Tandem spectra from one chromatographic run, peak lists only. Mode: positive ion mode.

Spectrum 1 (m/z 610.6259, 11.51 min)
masses = [132.976, 189.022, 197.077, 281.295, 282.277, 283.282, 284.287, 293.172, 299.305, 300.305, 309.325, 310.310, 311.309, 327.332, 328.336, 335.144, 339.190, 475.010, 565.530, 565.567, 566.568, 567.569]
heights = [4.6, 4.2, 6.6, 33.0, 100.0, 25.9, 5.1, 4.1, 36.5, 6.9, 24.0, 81.8, 7.1, 35.0, 15.7, 4.3, 4.8, 5.5, 9.8, 11.9, 6.8, 4.1]

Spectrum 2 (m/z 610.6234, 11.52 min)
masses = [161.028, 219.106, 236.129, 260.961, 269.988, 281.295, 282.278, 283.279, 293.134, 299.303, 300.311, 309.331, 310.256, 310.310, 311.310, 312.313, 322.136, 327.333, 328.335, 412.232, 565.559, 566.570]
heights = [3.3, 4.2, 3.5, 3.5, 3.3, 23.3, 100.0, 20.4, 3.9, 49.6, 7.5, 16.3, 3.3, 88.7, 22.9, 3.6, 3.5, 29.8, 5.7, 3.5, 8.6, 3.9]

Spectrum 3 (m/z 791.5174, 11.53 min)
masses = [132.996, 156.950, 158.964, 191.071, 226.949, 233.062, 237.107, 256.969, 312.043, 315.037, 330.148, 362.922, 379.152, 386.217, 420.916, 489.299, 503.112, 587.317, 587.546, 588.547, 589.550, 757.001]
heights = [6.2, 4.9, 22.7, 5.2, 19.4, 4.8, 5.0, 5.4, 5.4, 4.9, 4.9, 4.5, 4.9, 4.8, 6.2, 5.0, 4.6, 5.6, 100.0, 22.2, 7.9, 4.5]

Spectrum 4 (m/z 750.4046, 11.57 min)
masses = [147.003, 153.050, 180.979, 190.035, 198.978, 227.126, 252.875, 305.235, 321.143, 338.931, 387.136, 407.262, 434.111, 447.200, 467.241, 696.340, 709.383, 710.381, 711.296, 711.383, 712.330, 712.382]
heights = [3.9, 3.4, 3.5, 4.0, 7.6, 3.6, 3.6, 3.5, 3.8, 3.6, 4.8, 4.0, 3.5, 4.0, 3.9, 3.8, 100.0, 36.6, 3.9, 51.7, 5.8, 13.8]

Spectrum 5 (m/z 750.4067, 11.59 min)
masses = [176.064, 184.868, 192.030, 226.952, 241.976, 242.945, 248.913, 261.137, 325.172, 326.052, 362.234, 413.170, 434.055, 549.250, 693.354, 695.348, 709.238, 709.387, 710.293, 710.385, 711.375, 712.385]
heights = [7.6, 5.2, 5.2, 10.9, 7.2, 5.5, 5.0, 6.6, 7.0, 5.8, 5.6, 5.1, 6.4, 5.1, 7.2, 5.2, 6.2, 100.0, 5.8, 40.1, 40.6, 19.5]

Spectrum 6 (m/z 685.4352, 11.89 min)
masses = [123.042, 158.969, 161.129, 167.069, 181.081, 205.005, 216.923, 221.109, 229.087, 245.070, 257.136, 261.142, 269.139, 289.098, 318.174, 321.103, 351.176, 410.050, 413.295, 447.994, 614.958, 685.436]
heights = [9.0, 14.0, 7.5, 6.4, 10.3, 7.3, 6.0, 7.0, 6.0, 5.9, 6.4, 6.9, 8.0, 6.4, 6.1, 8.4, 8.6, 7.7, 7.6, 8.4, 8.1, 100.0]

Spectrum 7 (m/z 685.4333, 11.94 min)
masses = [139.035, 158.969, 174.950, 176.069, 177.087, 213.003, 213.051, 227.106, 247.981, 254.099, 293.134, 311.976, 325.173, 327.094, 341.133, 346.145, 465.179, 481.048, 483.223, 619.504, 683.036, 685.435]
heights = [6.2, 7.6, 5.7, 7.4, 5.5, 5.5, 5.4, 5.7, 6.3, 6.0, 6.5, 6.4, 6.0, 6.2, 5.8, 5.8, 6.4, 5.5, 7.2, 5.4, 6.7, 100.0]

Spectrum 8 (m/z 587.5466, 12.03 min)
masses = [132.988, 158.964, 159.042, 181.069, 184.883, 193.083, 193.130, 194.044, 209.080, 212.907, 224.882, 267.119, 276.129, 289.099, 297.091, 299.019, 317.166, 328.998, 337.213, 483.076, 519.254, 587.548]
heights = [12.9, 5.4, 4.0, 5.2, 4.3, 4.1, 5.0, 3.8, 9.5, 4.8, 4.6, 4.1, 4.0, 4.9, 4.4, 4.7, 3.8, 4.9, 5.0, 4.9, 4.1, 100.0]

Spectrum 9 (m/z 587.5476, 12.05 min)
masses = [133.031, 147.007, 170.025, 180.080, 197.081, 223.099, 247.065, 264.025, 281.061, 292.149, 294.137, 310.310, 317.180, 385.100, 385.187, 389.218, 421.233, 427.975, 451.186, 451.274, 482.325, 587.553]
heights = [5.5, 4.3, 4.2, 4.1, 5.7, 5.0, 4.1, 4.1, 5.0, 5.3, 5.3, 6.1, 4.1, 5.0, 7.6, 6.1, 5.6, 4.9, 5.0, 5.0, 4.4, 100.0]

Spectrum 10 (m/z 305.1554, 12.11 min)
masses = [151.081, 160.134, 170.031, 175.030, 212.238, 223.129, 248.128, 249.111, 305.156]
heights = [7.7, 5.1, 6.0, 5.3, 5.5, 5.8, 7.1, 6.6, 100.0]

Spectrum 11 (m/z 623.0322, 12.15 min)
masses = [184.888, 245.940, 269.940, 274.939, 287.952, 289.943, 331.950, 333.949, 351.955, 393.965, 413.977, 415.970, 416.959, 455.950, 455.989, 457.980, 475.994, 477.990, 496.001, 540.003, 558.015, 623.032]
heights = [7.1, 8.3, 7.3, 7.9, 7.7, 15.2, 7.4, 8.6, 7.0, 18.4, 21.4, 15.2, 8.4, 10.3, 18.0, 12.7, 22.7, 44.4, 6.2, 85.9, 28.4, 100.0]

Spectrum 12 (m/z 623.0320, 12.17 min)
masses = [125.991, 185.950, 247.931, 269.938, 287.947, 331.949, 351.953, 354.943, 391.974, 393.970, 413.980, 415.977, 455.986, 457.974, 475.987, 477.989, 478.975, 540.006, 541.020, 558.017, 559.026, 623.031]
heights = [6.5, 6.1, 7.5, 9.4, 7.0, 15.4, 7.0, 6.4, 6.5, 32.7, 14.8, 15.0, 20.4, 8.9, 22.6, 46.1, 6.4, 100.0, 7.9, 32.6, 6.2, 91.5]

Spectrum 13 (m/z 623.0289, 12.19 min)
masses = [158.967, 216.926, 226.949, 269.934, 287.942, 290.931, 309.950, 331.957, 351.960, 352.809, 354.942, 373.963, 393.969, 413.986, 415.970, 455.984, 475.991, 477.988, 478.987, 540.008, 558.013, 623.032]
heights = [14.5, 9.1, 14.4, 7.9, 6.9, 7.1, 9.3, 12.4, 14.0, 8.5, 9.2, 7.2, 26.9, 11.3, 20.6, 24.1, 20.3, 39.4, 15.2, 87.6, 33.1, 100.0]

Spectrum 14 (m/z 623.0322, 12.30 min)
masses = [287.950, 289.940, 290.929, 291.943, 331.954, 333.947, 351.957, 353.957, 373.965, 393.969, 395.967, 413.976, 415.976, 416.966, 455.986, 457.987, 475.995, 477.989, 540.007, 541.007, 558.016, 623.032]
heights = [5.3, 5.6, 5.6, 4.9, 11.4, 5.4, 9.0, 7.0, 5.8, 20.1, 6.6, 14.1, 14.1, 5.2, 22.3, 8.5, 18.2, 40.9, 100.0, 12.7, 35.4, 86.6]

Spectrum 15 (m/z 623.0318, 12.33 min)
masses = [289.943, 290.930, 291.941, 292.923, 311.950, 331.953, 333.947, 349.962, 351.961, 393.970, 395.966, 413.977, 415.972, 455.986, 457.982, 475.993, 477.987, 478.981, 540.006, 541.009, 558.013, 623.032]
heights = [8.0, 5.9, 5.5, 4.4, 3.8, 9.7, 4.5, 3.9, 7.3, 22.3, 5.2, 15.4, 13.2, 17.3, 6.8, 24.3, 38.4, 4.8, 100.0, 14.9, 26.3, 84.1]

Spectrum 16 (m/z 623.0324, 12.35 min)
masses = [269.937, 289.943, 331.954, 333.949, 351.956, 352.943, 353.959, 354.933, 371.971, 373.970, 393.971, 413.978, 415.973, 455.988, 457.982, 475.993, 477.989, 478.989, 540.008, 541.006, 558.017, 623.031]
heights = [7.0, 7.1, 10.2, 4.4, 9.6, 5.4, 6.2, 4.4, 5.4, 6.3, 22.1, 16.8, 12.5, 17.0, 4.4, 20.4, 38.4, 5.6, 96.9, 10.3, 36.4, 100.0]

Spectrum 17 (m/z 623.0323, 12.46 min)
masses = [125.993, 245.939, 269.937, 287.947, 289.942, 290.929, 291.939, 331.953, 333.949, 351.963, 353.952, 393.971, 413.976, 415.971, 455.985, 457.985, 475.993, 477.990, 540.006, 541.009, 558.017, 623.032]
heights = [5.0, 4.7, 6.1, 4.7, 6.7, 6.2, 4.8, 13.1, 5.3, 8.8, 6.2, 24.5, 16.2, 14.9, 21.8, 7.9, 25.2, 42.1, 100.0, 13.0, 38.1, 78.3]

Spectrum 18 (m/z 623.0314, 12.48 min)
masses = [125.993, 269.937, 287.947, 289.943, 290.929, 331.953, 351.961, 353.955, 393.970, 395.966, 413.976, 415.973, 455.987, 457.983, 475.993, 477.989, 478.986, 540.006, 541.008, 558.015, 559.018, 623.032]
heights = [4.5, 4.1, 5.1, 8.8, 4.7, 15.6, 9.3, 5.3, 23.2, 6.0, 19.0, 13.7, 24.2, 6.4, 26.0, 39.4, 5.3, 100.0, 10.4, 33.9, 4.3, 90.5]

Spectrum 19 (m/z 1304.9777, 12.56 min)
masses = [266.904, 582.017, 602.025, 622.038, 663.949, 681.962, 683.948, 684.948, 685.949, 701.962, 702.970, 703.888, 703.961, 704.966, 705.978, 711.957, 713.954, 724.980]
heights = [3.4, 20.8, 4.9, 3.2, 6.1, 17.3, 41.5, 6.4, 12.6, 100.0, 16.7, 3.7, 57.0, 9.4, 3.2, 15.3, 8.9, 3.4]

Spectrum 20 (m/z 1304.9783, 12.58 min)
masses = [266.914, 582.016, 599.932, 602.020, 637.944, 663.937, 681.959, 683.949, 684.946, 685.956, 701.964, 702.967, 703.956, 704.966, 711.957, 712.960, 713.953, 724.980]
heights = [3.1, 10.3, 3.2, 7.6, 3.2, 5.2, 15.4, 35.5, 6.4, 10.6, 100.0, 11.4, 38.2, 5.9, 12.4, 3.2, 7.6, 3.3]

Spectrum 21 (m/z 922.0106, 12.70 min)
masses = [113.053, 131.980, 178.970, 237.913, 244.842, 246.866, 254.877, 260.858, 266.907, 281.887, 282.881, 294.914, 316.883, 599.824, 602.035, 622.031, 705.997, 721.954, 789.981, 798.883, 874.927, 922.015]
heights = [2.3, 3.5, 2.5, 2.2, 2.5, 3.2, 3.9, 2.2, 3.5, 2.3, 15.6, 3.1, 2.9, 2.4, 2.5, 7.9, 4.1, 3.4, 2.4, 3.4, 3.0, 100.0]

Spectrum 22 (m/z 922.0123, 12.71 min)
masses = [174.897, 180.980, 192.909, 238.914, 244.866, 244.906, 246.863, 254.885, 262.929, 266.937, 280.893, 282.882, 301.145, 484.733, 533.702, 622.035, 677.989, 679.574, 705.985, 739.948, 746.534, 922.014]
heights = [3.5, 2.4, 2.7, 2.5, 6.3, 2.7, 3.0, 5.5, 2.2, 2.2, 3.2, 9.6, 4.1, 2.8, 2.3, 13.1, 2.4, 3.0, 4.4, 2.7, 2.4, 100.0]

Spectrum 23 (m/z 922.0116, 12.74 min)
masses = [178.977, 226.896, 230.891, 246.862, 250.938, 260.874, 265.179, 266.911, 272.849, 276.082, 280.886, 282.882, 522.744, 622.022, 624.013, 699.173, 705.981, 718.678, 739.947, 766.907, 789.985, 922.012]
heights = [3.4, 2.8, 2.0, 3.6, 2.3, 1.9, 1.9, 2.4, 2.2, 2.2, 3.1, 10.8, 2.1, 7.0, 2.0, 2.4, 3.1, 2.6, 4.2, 3.3, 2.0, 100.0]

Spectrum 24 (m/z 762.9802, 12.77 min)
masses = [519.987, 540.001, 564.030, 597.965, 598.006, 602.027, 611.926, 622.023, 647.934, 666.958, 677.965, 678.968, 693.976, 695.972, 696.977, 701.943, 719.985, 721.845, 721.956, 722.949, 739.967, 740.968]
heights = [9.7, 32.2, 10.2, 13.5, 18.5, 43.4, 10.9, 21.4, 11.9, 11.6, 100.0, 10.7, 18.9, 76.0, 19.9, 12.0, 11.4, 11.0, 78.8, 22.5, 54.6, 9.9]

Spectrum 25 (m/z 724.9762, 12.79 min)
masses = [206.966, 220.906, 267.940, 281.900, 550.683, 561.010, 561.999, 575.925, 578.648, 582.010, 602.028, 622.035, 678.008, 681.950, 683.954, 684.924, 685.938, 701.957, 702.972, 703.962, 704.953, 711.956]
heights = [7.2, 8.1, 8.0, 7.1, 7.1, 8.7, 9.4, 5.7, 6.1, 18.2, 20.7, 9.9, 5.7, 29.1, 43.9, 7.3, 10.6, 100.0, 15.6, 26.1, 7.5, 24.5]

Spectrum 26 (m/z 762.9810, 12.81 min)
masses = [477.986, 540.012, 540.998, 582.019, 598.026, 602.025, 603.046, 622.035, 629.945, 647.962, 675.984, 677.970, 678.954, 687.626, 693.955, 695.970, 696.974, 719.957, 721.954, 722.955, 739.972, 740.967]
heights = [13.4, 38.4, 10.8, 8.7, 24.0, 68.8, 9.1, 20.0, 10.5, 22.0, 14.5, 100.0, 8.5, 8.5, 18.0, 90.5, 13.2, 15.7, 77.6, 11.6, 37.8, 11.7]

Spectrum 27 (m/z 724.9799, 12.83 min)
masses = [248.910, 293.918, 404.888, 485.308, 582.034, 582.636, 602.032, 619.934, 622.016, 644.963, 661.880, 663.945, 666.426, 681.950, 683.957, 701.960, 702.972, 703.955, 706.983, 711.960, 713.799, 713.947]
heights = [7.4, 6.6, 6.1, 5.4, 10.5, 6.6, 15.7, 5.4, 11.9, 6.0, 5.9, 6.1, 5.4, 22.2, 20.5, 100.0, 14.9, 55.0, 6.3, 22.1, 5.7, 6.0]

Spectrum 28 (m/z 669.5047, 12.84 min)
masses = [254.899, 336.814, 393.976, 477.996, 499.983, 540.006, 540.991, 582.028, 602.014, 602.051, 622.029, 622.953, 623.033, 628.832, 650.493, 657.538]
heights = [3.4, 3.3, 3.5, 4.7, 3.3, 20.2, 3.0, 4.5, 9.1, 5.5, 100.0, 3.5, 16.0, 3.1, 3.2, 3.3]

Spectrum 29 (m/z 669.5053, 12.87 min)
masses = [280.888, 477.985, 536.341, 540.006, 602.028, 622.029, 623.034]
heights = [3.9, 4.5, 3.3, 9.6, 11.1, 100.0, 20.6]

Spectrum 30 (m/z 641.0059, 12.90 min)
masses = [170.997, 192.012, 258.924, 362.824, 413.164, 570.909, 581.998, 602.029, 603.028]
heights = [17.1, 16.5, 14.9, 22.9, 18.7, 24.5, 16.2, 100.0, 22.3]

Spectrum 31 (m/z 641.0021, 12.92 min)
masses = [311.957, 413.322, 517.997, 538.020, 602.023, 603.022, 604.026, 622.017]
heights = [10.8, 10.3, 10.5, 10.3, 100.0, 10.1, 10.5, 14.5]

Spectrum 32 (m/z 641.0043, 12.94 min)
masses = [229.956, 266.915, 266.947, 375.957, 527.982, 538.015, 573.747, 602.028, 602.973, 603.028, 611.273, 622.027, 623.023]
heights = [9.8, 9.6, 10.5, 9.5, 9.1, 10.2, 12.0, 100.0, 13.2, 19.5, 9.0, 17.9, 9.8]

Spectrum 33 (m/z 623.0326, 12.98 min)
masses = [269.938, 287.949, 289.943, 329.956, 331.954, 333.950, 351.959, 353.955, 373.966, 393.970, 395.969, 413.978, 415.972, 455.988, 457.984, 475.993, 477.989, 540.006, 541.008, 558.017, 559.019, 623.032]
heights = [4.3, 5.7, 8.3, 4.6, 11.7, 4.5, 10.0, 5.7, 5.2, 24.4, 4.1, 15.9, 12.7, 19.7, 5.5, 22.3, 38.4, 100.0, 11.3, 35.5, 4.1, 77.6]

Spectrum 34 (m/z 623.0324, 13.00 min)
masses = [269.939, 287.949, 289.944, 291.938, 329.958, 331.952, 351.960, 353.956, 373.965, 393.970, 395.967, 413.976, 415.973, 455.989, 457.985, 475.994, 477.989, 478.988, 540.006, 541.009, 558.017, 623.032]
heights = [5.2, 4.0, 6.7, 4.4, 4.5, 13.6, 10.0, 4.6, 6.2, 24.7, 5.2, 14.4, 13.9, 20.6, 6.6, 22.6, 38.6, 4.6, 100.0, 12.2, 35.9, 83.9]

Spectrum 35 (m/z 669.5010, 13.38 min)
masses = [399.801, 434.764, 451.909, 455.987, 477.990, 503.768, 540.005, 554.721, 556.711, 558.005, 582.013, 590.792, 602.029, 622.024, 622.969, 623.024, 623.668, 624.044]
heights = [5.9, 5.8, 5.6, 8.5, 6.9, 6.2, 19.7, 8.1, 5.5, 8.1, 11.1, 6.0, 38.6, 100.0, 6.8, 26.1, 6.1, 5.9]

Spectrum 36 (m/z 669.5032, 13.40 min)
masses = [244.940, 458.134, 477.979, 478.994, 520.002, 540.008, 558.015, 602.026, 622.033, 623.035, 624.044]
heights = [6.6, 5.9, 10.4, 6.2, 7.6, 12.9, 5.4, 15.9, 100.0, 12.3, 4.6]

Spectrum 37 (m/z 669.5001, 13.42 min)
masses = [250.914, 291.939, 392.301, 393.972, 456.022, 517.843, 537.998, 540.007, 558.017, 581.995, 602.020, 622.029, 623.025, 640.971, 641.019]
heights = [6.6, 5.4, 5.7, 8.4, 5.7, 5.4, 5.5, 9.5, 10.7, 8.5, 27.5, 100.0, 15.7, 5.9, 7.3]

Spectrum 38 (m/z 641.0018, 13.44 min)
masses = [298.135, 311.930, 475.986, 481.800, 582.005, 602.015, 603.016, 604.036, 622.055]
heights = [6.8, 7.2, 11.2, 8.0, 7.8, 100.0, 8.0, 8.7, 8.7]

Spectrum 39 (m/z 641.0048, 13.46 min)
masses = [236.978, 330.947, 478.011, 517.996, 538.019, 540.019, 562.015, 582.013, 593.044, 602.026, 603.031, 617.974]
heights = [8.2, 7.8, 8.6, 7.4, 8.0, 10.9, 7.7, 8.0, 7.4, 100.0, 22.7, 8.5]

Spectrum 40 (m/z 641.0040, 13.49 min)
masses = [197.132, 238.915, 252.932, 288.916, 540.011, 583.023, 602.019, 603.044, 641.009]
heights = [6.8, 7.7, 6.8, 6.3, 9.7, 6.3, 100.0, 25.4, 10.3]

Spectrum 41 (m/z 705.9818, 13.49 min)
masses = [602.030, 622.050, 623.024, 635.948, 644.008, 645.013, 679.969, 685.975, 686.899, 705.982]
heights = [24.3, 11.6, 6.0, 5.1, 100.0, 10.8, 6.2, 7.0, 5.1, 29.1]

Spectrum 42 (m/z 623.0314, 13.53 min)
masses = [269.938, 287.947, 289.943, 290.926, 291.938, 331.953, 351.960, 353.958, 393.970, 395.965, 413.977, 415.974, 455.987, 457.985, 475.993, 477.989, 478.988, 540.005, 541.009, 558.016, 559.018, 623.032]
heights = [5.5, 4.4, 5.4, 4.0, 4.4, 12.4, 7.7, 5.7, 24.2, 5.3, 14.8, 15.7, 21.5, 6.1, 23.9, 37.2, 4.7, 100.0, 11.5, 32.9, 4.7, 93.1]

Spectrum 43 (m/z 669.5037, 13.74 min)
masses = [253.133, 331.969, 361.815, 415.971, 477.980, 480.821, 538.003, 540.007, 556.755, 562.007, 602.015, 603.035, 621.974, 622.032, 623.047, 637.962, 639.989, 640.999, 653.910]
heights = [5.6, 5.3, 6.7, 10.4, 12.2, 5.7, 5.8, 7.9, 6.0, 9.3, 22.4, 11.8, 9.3, 100.0, 13.2, 5.6, 10.1, 10.9, 5.9]

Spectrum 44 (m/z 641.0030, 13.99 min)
masses = [254.924, 316.943, 351.965, 393.861, 518.006, 538.014, 540.007, 582.028, 602.023, 603.028]
heights = [5.0, 6.4, 5.0, 6.1, 5.8, 6.7, 6.2, 6.7, 100.0, 11.2]

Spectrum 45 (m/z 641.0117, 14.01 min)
masses = [291.939, 373.904, 478.975, 540.031, 561.940, 582.034, 602.034, 602.964, 603.045, 621.867, 622.051]
heights = [5.9, 6.2, 6.4, 8.8, 6.7, 8.0, 100.0, 5.8, 14.2, 5.4, 6.1]

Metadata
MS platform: maXis
Sample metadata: run type: blank
Title: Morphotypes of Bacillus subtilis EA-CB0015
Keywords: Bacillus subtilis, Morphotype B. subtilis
